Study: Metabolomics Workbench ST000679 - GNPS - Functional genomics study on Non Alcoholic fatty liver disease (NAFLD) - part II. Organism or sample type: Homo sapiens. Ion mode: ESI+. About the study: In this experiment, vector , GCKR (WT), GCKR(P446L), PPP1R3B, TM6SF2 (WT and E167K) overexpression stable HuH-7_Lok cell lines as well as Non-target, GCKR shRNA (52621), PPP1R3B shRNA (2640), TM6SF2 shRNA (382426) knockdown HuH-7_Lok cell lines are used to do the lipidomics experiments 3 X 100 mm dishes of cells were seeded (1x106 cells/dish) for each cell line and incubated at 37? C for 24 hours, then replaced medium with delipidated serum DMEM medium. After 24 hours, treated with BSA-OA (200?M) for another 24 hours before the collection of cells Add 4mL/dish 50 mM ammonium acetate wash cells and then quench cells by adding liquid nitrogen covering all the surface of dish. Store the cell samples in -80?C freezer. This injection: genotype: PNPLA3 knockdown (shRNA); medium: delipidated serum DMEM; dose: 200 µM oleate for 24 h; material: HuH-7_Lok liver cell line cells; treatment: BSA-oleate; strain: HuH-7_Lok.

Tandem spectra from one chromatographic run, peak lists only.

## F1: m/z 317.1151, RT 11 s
big peaks, over 30%: 317.1141 256.9633 | mid-size peaks, 5 to 30%: 282.2511 98.9757 | small peaks, up to 5%: 300.2529 300.1497 298.9549 282.2022 281.2463 257.9639 257.0764 256.1656 234.1183 216.9495 214.9553 197.0872 196.9426 196.9147 154.9303 128.9541 88.1132 59.0621

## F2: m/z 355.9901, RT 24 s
big peaks, over 30%: 355.9877 191.9822 | mid-size peaks, 5 to 30%: 319.8896 273.9833 257.9967 208.0135 192.0415 176.0089 112.8967 | small peaks, up to 5%: 296.0739 296.0572 295.9496 280.0954 280.0515 258.0945 256.1048 245.9543 244.0074 222.0039 207.9884 136.9366 114.8943

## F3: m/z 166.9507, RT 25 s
big peaks, over 30%: 166.9514 121.0834 | mid-size peaks, 5 to 30%: 149.0247 104.0571 | small peaks, up to 5%: 139.0986 132.0561 126.0209 122.0696 121.1050 121.0278 120.0821 119.0720 106.9488 104.9536 103.0519 94.0719 92.0578 81.0669 81.0420 79.0569 78.0469 77.0458

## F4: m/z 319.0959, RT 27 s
big peaks, over 30%: 319.0994 | mid-size peaks, 5 to 30%: 236.9176 220.9424 218.9460 138.9377 136.9398 | small peaks, up to 5%: 274.9119 237.0996 237.0247 234.9192 221.0568 220.8990 112.8960 94.9332

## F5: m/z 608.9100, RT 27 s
big peaks, over 30%: 511.0966 511.0111 510.9663 510.9374 428.9337 425.1356 346.9327 330.9520 166.9517 | mid-size peaks, 5 to 30%: 549.0835 548.8652 548.8545 526.8953 450.9577 429.0136 355.0866 353.1305 331.0840 300.9381 222.9913 136.9398 112.8956

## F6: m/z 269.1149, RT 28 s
big peaks, over 30%: 269.1148 | mid-size peaks, 5 to 30%: 137.0614 137.0467 136.0615 112.8942 104.9924 | small peaks, up to 5%: 252.1872 252.1314 251.2146 251.2009 251.1618 251.1157 233.1441 223.1240 209.1262 186.9918 181.0633 179.1110 153.0933 137.0990 123.0767 121.0524

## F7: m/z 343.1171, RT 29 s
big peaks, over 30%: 343.1169 | mid-size peaks, 5 to 30%: 302.1458 301.1436 261.1133 213.0540 | small peaks, up to 5%: 325.0002 302.0776 284.1769 271.0890 269.0822 263.1424 261.0322 260.9279 255.0988 248.1003 245.1201 245.1109 180.0540 162.9013 139.0173 137.0379 59.0629

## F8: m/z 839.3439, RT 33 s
big peaks, over 30%: 453.1672 425.1364 | mid-size peaks, 5 to 30%: 839.3413

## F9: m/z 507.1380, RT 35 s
big peaks, over 30%: 425.1362 | small peaks, up to 5%: 490.2439 447.1076 425.0523 416.2136 409.2161 409.1602

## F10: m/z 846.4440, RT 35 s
big peaks, over 30%: 432.2381 415.2115 | mid-size peaks, 5 to 30%: 846.4419 281.1383 119.0857 | small peaks, up to 5%: 413.8935 397.1992 295.1182 135.0803

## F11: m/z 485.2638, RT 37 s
big peaks, over 30%: 485.2670 71.0618 | small peaks, up to 5%: 468.3705 450.3416 425.1221 424.9903 417.2353 387.1641 305.0828 284.1641 283.1749 282.1418 120.0913 119.0832 101.0599 99.0920

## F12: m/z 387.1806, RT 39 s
big peaks, over 30%: 331.1314 175.0156 105.0714 | mid-size peaks, 5 to 30%: 275.0670 267.1245 231.0777 121.0663 | small peaks, up to 5%: 369.2081 369.1636 327.0738 281.1024 227.0481 147.0659 137.0588 129.0566 119.0496 93.0717 83.0489 79.0581 77.0398 69.0359 59.0628

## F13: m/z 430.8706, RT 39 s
big peaks, over 30%: 297.1342 133.0652 | mid-size peaks, 5 to 30%: 415.2117 279.1227 | small peaks, up to 5%: 413.1949 281.1359 243.1053 151.0745 147.0680 135.0805 129.0551 119.0872 111.0431 107.0831 105.0729

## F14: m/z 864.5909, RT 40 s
big peaks, over 30%: 453.1660 450.2729 433.2375 417.2187 416.2154 415.2134 | mid-size peaks, 5 to 30%: 864.5890 679.5739 454.1730 450.2097 450.1629 449.1935 448.2200 434.2448 433.2599 432.2612 432.2463 432.2298 431.2069 297.1327 279.1107 119.0853

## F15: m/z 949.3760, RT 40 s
big peaks, over 30%: 949.3743 535.1702 453.1670 | mid-size peaks, 5 to 30%: 889.3556 867.3779 475.1478 | small peaks, up to 5%: 535.2145 451.7246 437.1990

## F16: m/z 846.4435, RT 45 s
big peaks, over 30%: 432.2392 415.2126 | mid-size peaks, 5 to 30%: 846.4441 281.1396 119.0860 | small peaks, up to 5%: 397.2021 295.1191 135.0807

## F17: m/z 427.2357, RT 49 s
big peaks, over 30%: 427.2348 | mid-size peaks, 5 to 30%: 59.0627 | small peaks, up to 5%: 367.2408

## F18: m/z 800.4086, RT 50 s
big peaks, over 30%: 800.4167 415.2116 386.2102 369.1832 | mid-size peaks, 5 to 30%: 432.2372 313.1167 119.0860 | small peaks, up to 5%: 783.3801 453.1721 385.2841 384.2761 281.1377 135.0808

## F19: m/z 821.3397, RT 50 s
big peaks, over 30%: 453.1673 | mid-size peaks, 5 to 30%: 437.1923 407.1816 407.1409

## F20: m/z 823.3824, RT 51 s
big peaks, over 30%: 823.3749 437.1913 | mid-size peaks, 5 to 30%: 455.1691 454.1724 453.1636 409.1742 | small peaks, up to 5%: 439.1964 438.2003 409.3064 408.3004 408.1862 408.1437 407.1816

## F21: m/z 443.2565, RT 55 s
big peaks, over 30%: 443.2564 | mid-size peaks, 5 to 30%: 119.0846 59.0621 | small peaks, up to 5%: 426.3006 425.2515 398.2060 398.1875 383.2650 360.9528 323.0941 309.1349 301.1363 291.1214 264.1259 263.1283 147.1186 135.0807 133.0659 129.0536 120.0859

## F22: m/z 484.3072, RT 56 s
big peaks, over 30%: 484.3060 88.1128 | mid-size peaks, 5 to 30%: 467.3594 | small peaks, up to 5%: 482.7928 482.7632 467.2228 449.3622 416.2197 391.3083 327.2034 245.2110 201.1887 157.1587 133.0837 100.1122 89.0588 88.0757 71.0847 69.0443

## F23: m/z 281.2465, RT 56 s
big peaks, over 30%: 151.0288 150.0261 149.0232 133.0642 | mid-size peaks, 5 to 30%: 281.2490 263.2354 207.0914 205.0880 135.0792 123.0314 | small peaks, up to 5%: 239.1582 206.0851 197.1051 151.0744 126.0947 123.1201 122.0342 121.0283 109.1044 107.0853 105.0696 67.0561

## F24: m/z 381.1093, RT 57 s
big peaks, over 30%: 381.1112 | mid-size peaks, 5 to 30%: 239.1346 102.1279 | small peaks, up to 5%: 364.3138 346.2220 339.2216 335.2096 322.2120 321.2282 321.1589 321.1348 299.1725 299.1582 298.9453 280.1994 280.1532 260.9518 252.0461 225.1068 185.0884 133.0625 103.1323

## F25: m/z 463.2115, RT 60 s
big peaks, over 30%: 463.2133 | mid-size peaks, 5 to 30%: 59.0624 | small peaks, up to 5%: 446.2230 446.1265 445.3528 445.3111 430.0940 422.1973 422.1766 421.1706 404.9099 403.1416 400.9859 386.1657 381.1114 365.1339 359.2005 342.0175 342.0098 341.0157 330.1164 184.0695

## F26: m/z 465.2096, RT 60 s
big peaks, over 30%: 465.2124 | mid-size peaks, 5 to 30%: 405.1680 385.2939 349.0927 301.1392 59.0623 | small peaks, up to 5%: 448.2661 448.2243 448.1129 430.2839 424.1971 405.2124 361.2203 337.1803 337.1531 306.9303 293.0314 263.1548 184.0732 175.0128 97.0790 69.0466

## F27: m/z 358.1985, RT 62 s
big peaks, over 30%: 358.2033 341.0943 | mid-size peaks, 5 to 30%: 341.2199 313.1422 256.9631 205.0797 149.0227 91.0561 59.0634 | small peaks, up to 5%: 341.2523 341.1850 323.1754 300.3033 297.9955 251.0394 239.1374 239.0717 228.0973 214.9510 205.0917 173.1322 95.0864

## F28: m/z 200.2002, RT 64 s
big peaks, over 30%: 200.2007 98.9758 | mid-size peaks, 5 to 30%: 159.0323 158.9981 140.0020 | small peaks, up to 5%: 102.0930 88.0757 71.9531 71.0869 71.0531 54.9876

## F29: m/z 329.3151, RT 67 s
big peaks, over 30%: 329.3168 268.2634 | mid-size peaks, 5 to 30%: 205.0876 98.9843 | small peaks, up to 5%: 313.1418 312.2507 311.2007 294.2452 294.2117 269.1971 268.1260 252.9987 211.2075 195.1373 176.9874 174.9919 149.0226 91.0538 59.0618

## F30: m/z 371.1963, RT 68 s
big peaks, over 30%: 59.0624 | mid-size peaks, 5 to 30%: 353.2764 313.3199 268.2672 185.1347 145.0980 129.0552 | small peaks, up to 5%: 354.2131 275.2738 241.1844 203.1418 159.1208 157.1018 119.0849 101.0571 88.1137
